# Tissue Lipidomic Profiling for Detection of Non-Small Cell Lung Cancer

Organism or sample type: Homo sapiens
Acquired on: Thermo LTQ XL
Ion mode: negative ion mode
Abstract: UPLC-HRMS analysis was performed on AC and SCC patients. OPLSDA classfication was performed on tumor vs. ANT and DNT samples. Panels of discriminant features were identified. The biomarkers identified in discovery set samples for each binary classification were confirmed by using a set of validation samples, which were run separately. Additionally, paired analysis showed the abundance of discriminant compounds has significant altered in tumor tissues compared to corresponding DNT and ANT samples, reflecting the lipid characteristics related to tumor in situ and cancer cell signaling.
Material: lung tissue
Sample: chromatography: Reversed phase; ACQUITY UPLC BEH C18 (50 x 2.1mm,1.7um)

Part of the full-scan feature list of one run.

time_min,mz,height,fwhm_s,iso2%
0.49,324.8904,2.3e5,10,-
0.49,176.0432,2.3e5,22,-
0.49,325.0325,2.2e5,10,-
0.49,266.0882,2.0e5,16,-
0.53,196.9463,5.2e5,12,-
0.53,333.0943,5.1e5,12,-
0.53,164.9531,4.8e5,10,-
0.53,246.9506,4.6e5,10,-
0.53,322.8934,4.6e5,10,-
0.53,306.1174,4.6e5,10,-
0.53,214.9700,4.3e5,10,-
0.53,309.9481,4.3e5,10,-
0.53,246.8739,4.0e5,7,-
0.53,376.9488,4.0e5,8,-
0.53,337.0137,3.9e5,8,-
0.53,431.1408,3.9e5,17,-
0.53,257.9345,3.7e5,12,-
0.53,330.9988,3.7e5,10,-
0.53,280.0419,3.7e5,12,-
0.53,216.0308,3.6e5,8,-
0.53,369.1560,3.5e5,14,-
0.53,199.0330,3.4e5,12,-
0.53,183.0041,3.3e5,17,-
0.53,390.8809,3.3e5,7,-
0.53,315.8931,3.2e5,10,-
0.53,338.8673,2.9e5,10,-
0.53,358.8880,2.9e5,8,-
0.53,260.9784,2.7e5,7,-
0.53,232.0589,2.3e5,10,-
0.53,343.9439,2.2e5,8,-
0.53,219.9779,2.2e5,13,-
0.53,174.0011,1.6e5,13,-
0.56,421.1488,5.3e5,8,-
0.56,244.0260,5.1e5,10,-
0.56,116.0704,5.0e5,14,-
0.56,266.0759,5.0e5,14,-
0.56,132.0113,4.8e5,13,-
0.56,231.0628,4.7e5,12,-
0.56,251.9951,4.5e5,8,-
0.56,308.9611,4.5e5,6,-
0.56,103.0387,4.5e5,12,-
0.56,248.0540,4.2e5,12,-
0.56,332.9222,4.2e5,12,-
0.56,227.1397,4.0e5,8,-
0.56,110.9840,3.8e5,17,-
0.56,313.1199,3.3e5,8,-
0.56,411.1195,3.2e5,8,-
0.56,266.0260,3.1e5,12,-
0.56,227.9444,3.1e5,10,-
0.56,481.2252,3.0e5,8,-
0.56,207.9683,2.9e5,12,-
0.56,113.0231,2.9e5,15,-
0.56,136.0271,2.8e5,12,-
0.56,285.1185,2.7e5,8,-
0.56,236.0928,2.5e5,15,-
0.56,188.0922,2.5e5,8,-
0.56,125.0055,2.4e5,10,-
0.56,253.9992,2.2e5,10,-
0.56,406.8548,2.2e5,10,-
0.56,154.0112,1.6e5,15,-
0.60,239.1148,4.9e5,27,-
0.60,343.0779,3.9e5,6,-
0.60,543.0442,3.5e5,9,-
0.60,221.9992,3.3e5,13,-
0.60,489.1359,2.8e5,9,-
0.60,264.0281,2.5e5,13,-
0.60,368.9771,2.3e5,11,-
0.60,449.1041,2.2e5,13,-
0.60,442.1449,2.2e5,10,-
0.60,183.0664,2.0e5,25,-
0.63,241.0918,5.2e5,16,-
0.63,465.0267,4.2e5,6,-
0.63,239.0923,3.5e5,9,-
0.63,152.0343,3.2e5,9,-
0.63,237.9734,2.7e5,11,-
0.63,201.0568,2.4e5,14,-
0.63,243.9680,2.3e5,8,-
0.63,206.1029,2.2e5,17,-
0.63,242.1760,2.0e5,21,-
0.66,222.0493,4.3e5,12,-
0.66,199.0922,4.0e5,12,-
0.66,115.0194,2.8e5,18,-
0.66,193.0864,2.1e5,7,-
0.66,144.0444,1.9e5,35,-
0.66,446.9723,1.9e5,4,-
0.66,450.9272,1.7e5,10,-
0.66,194.0815,1.4e5,7,-
0.66,335.2233,1.3e5,12,-
0.68,664.0660,5.3e5,10,-
0.68,123.9008,3.6e5,33,-
0.68,276.0776,2.6e5,12,-
0.68,137.0345,2.5e5,33,-
0.68,269.0450,2.1e5,14,-
0.68,293.8597,2.1e5,5,-
0.68,189.0569,1.9e5,18,-
0.68,323.2230,1.6e5,10,-
0.68,459.2584,1.5e5,8,-
0.70,222.1132,4.1e5,8,-
0.70,505.2574,1.9e5,10,-
0.70,213.1492,1.6e5,7,-
0.70,511.2152,1.3e5,5,-
0.70,221.0117,1.1e5,7,-
0.70,206.0465,9.9e4,18,-
0.70,587.2670,7.9e4,6,-
0.70,138.8590,6.5e4,18,-
0.72,228.0640,4.8e5,22,-
0.72,612.9580,4.4e5,8,-
0.72,429.3011,3.9e5,10,-
0.72,596.2633,3.5e5,10,-
0.72,643.2897,3.1e5,8,-
0.72,475.3067,2.4e5,11,-
0.72,239.1651,2.4e5,10,-
0.72,215.1648,2.2e5,8,-
0.72,225.1856,1.7e5,10,-
0.72,216.0680,1.6e5,10,-
0.72,186.0665,1.5e5,78,-
0.72,117.0194,1.1e5,41,-
0.72,183.0751,7.0e4,34,-
0.75,134.8637,4.6e5,33,-
0.75,309.1744,4.3e5,10,-
0.75,544.2682,3.2e5,17,-
0.75,122.0346,2.7e5,37,-
0.75,233.1544,2.7e5,13,-
0.75,687.2771,2.1e5,8,-
0.75,202.0523,2.0e5,10,-
0.75,509.3365,1.8e5,11,-
0.75,498.2634,1.8e5,9,-
0.75,311.2232,1.7e5,13,-
0.75,155.8731,1.5e5,31,-
0.75,196.9098,1.3e5,18,-
0.75,322.0449,1.1e5,14,-
0.75,125.8990,1.0e5,44,-
0.75,248.0823,8.9e4,18,-
0.75,185.0348,8.3e4,8,-
0.75,213.0776,7.3e4,32,-
0.75,239.0573,6.5e4,14,-
0.79,531.2731,5.0e5,10,-
0.79,520.2685,4.4e5,10,-
0.79,353.2007,2.3e5,10,-
0.79,241.1808,2.3e5,14,-
0.79,369.1210,1.6e5,15,-
0.79,159.0666,1.6e5,59,-
0.79,562.3157,1.5e5,10,-
0.79,378.2863,1.4e5,12,-
0.79,645.3057,1.4e5,12,-
0.79,441.2535,6.6e4,8,-
0.79,250.0444,6.2e4,22,-
0.82,319.2281,5.3e5,14,-
0.82,512.2995,5.0e5,10,-
0.82,612.3315,3.1e5,10,-
0.82,271.2280,2.5e5,13,-
0.82,249.1496,1.5e5,15,-
0.82,460.3283,1.5e5,10,-
0.82,313.2387,1.2e5,25,-
0.82,506.3339,1.1e5,12,-
0.82,203.0041,8.2e4,10,-
0.82,343.2281,8.0e4,8,-
0.82,474.2634,7.3e4,8,-
0.86,250.1448,4.7e5,10,-
0.86,267.1966,3.1e5,10,-
0.86,580.9514,2.9e5,6,-
0.86,552.2736,2.8e5,10,-
0.86,297.2435,2.7e5,13,-
0.86,568.2673,2.6e5,10,-
0.86,136.8620,2.4e5,40,-
0.86,533.2891,2.0e5,13,-
0.86,626.9580,1.9e5,8,-
0.86,546.2848,1.8e5,10,-
0.86,286.1846,1.5e5,11,-
0.86,632.3192,1.3e5,10,-
0.86,321.2436,1.2e5,12,-
0.86,135.0552,1.1e5,48,-
0.86,303.2331,1.0e5,11,-
0.86,236.0286,9.7e4,46,-
0.86,212.0460,8.4e4,31,-
0.86,317.2123,8.1e4,12,-
0.86,265.0191,6.2e4,10,-
0.86,268.0551,5.9e4,13,-
0.89,450.2629,3.7e5,12,-
0.89,557.2891,3.4e5,11,-
0.89,486.2957,2.5e5,9,-
0.89,396.2924,2.3e5,7,-
0.89,136.0504,2.3e5,53,-
0.89,403.1393,1.4e5,9,-
0.89,279.2328,1.4e5,14,-
0.89,170.8323,1.4e5,16,-
0.89,614.3476,1.3e5,7,-
0.89,253.2172,1.3e5,15,-
0.89,608.3579,1.2e5,12,-
0.89,198.0666,1.1e5,18,-
0.89,130.9824,8.8e4,17,-
0.92,477.2467,2.5e5,12,-
0.92,778.9438,2.2e5,9,-
0.92,425.0812,2.0e5,64,-
0.92,785.4102,1.7e5,8,-
0.92,504.2736,1.4e5,10,-
0.92,647.3210,1.4e5,9,-
0.92,401.1425,1.3e5,9,-
0.92,168.8353,1.2e5,10,-
0.92,243.1964,1.1e5,12,-
